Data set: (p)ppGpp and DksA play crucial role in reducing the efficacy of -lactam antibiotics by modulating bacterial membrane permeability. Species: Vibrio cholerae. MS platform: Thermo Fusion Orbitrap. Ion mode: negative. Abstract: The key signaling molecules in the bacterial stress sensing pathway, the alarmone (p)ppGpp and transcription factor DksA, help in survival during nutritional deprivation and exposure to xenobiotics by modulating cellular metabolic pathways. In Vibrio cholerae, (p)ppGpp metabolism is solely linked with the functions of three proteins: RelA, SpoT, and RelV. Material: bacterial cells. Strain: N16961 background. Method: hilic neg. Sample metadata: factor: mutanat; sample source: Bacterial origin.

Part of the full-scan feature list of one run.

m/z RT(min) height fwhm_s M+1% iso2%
708.3519 2.89 1.2e4 14 - -
166.8364 2.89 1.2e4 9 - -
265.1481 2.89 1.2e4 27 - -
544.5128 2.89 1.2e4 37 - -
388.6582 2.89 1.1e4 16 - -
459.2027 2.89 1.1e4 18 - -
618.4452 2.89 1.1e4 14 - -
524.5444 2.89 1.0e4 37 - -
338.6890 2.89 9.9e3 46 - -
674.4069 2.89 9.6e3 14 - -
114.9339 2.89 9.0e3 57 - -
502.6567 2.89 8.9e3 23 - -
552.4977 2.89 8.8e3 34 - -
128.9990 2.89 8.7e3 30 - -
764.3138 2.89 8.4e3 7 - -
100.9334 2.89 8.3e3 18 - -
302.7461 2.89 8.0e3 46 - -
598.4772 2.89 7.8e3 35 - -
526.5415 2.89 7.4e3 34 - -
488.5515 2.89 7.0e3 14 - -
167.8366 2.89 6.9e3 46 - -
403.3067 2.89 6.7e3 14 - -
576.5891 2.89 5.7e3 12 - -
522.5471 2.89 5.5e3 12 - -
213.8799 2.89 5.5e3 20 - -
149.0454 2.92 5.0e4 16 - -
153.8685 2.92 4.8e4 39 - -
322.1541 2.92 4.0e4 7 - -
209.0667 2.92 3.2e4 16 - -
405.1054 2.92 3.2e4 7 - -
632.4219 2.92 2.1e4 12 - -
538.5206 2.92 1.8e4 35 - -
265.1196 2.92 1.5e4 7 - -
560.4866 2.92 1.5e4 35 - -
199.1340 2.92 9.1e3 67 - -
710.3492 2.92 8.8e3 32 - -
450.6114 2.92 8.8e3 34 - -
253.8269 2.92 8.0e3 11 - -
470.5800 2.92 7.8e3 35 - -
93.0344 2.92 7.6e3 16 - -
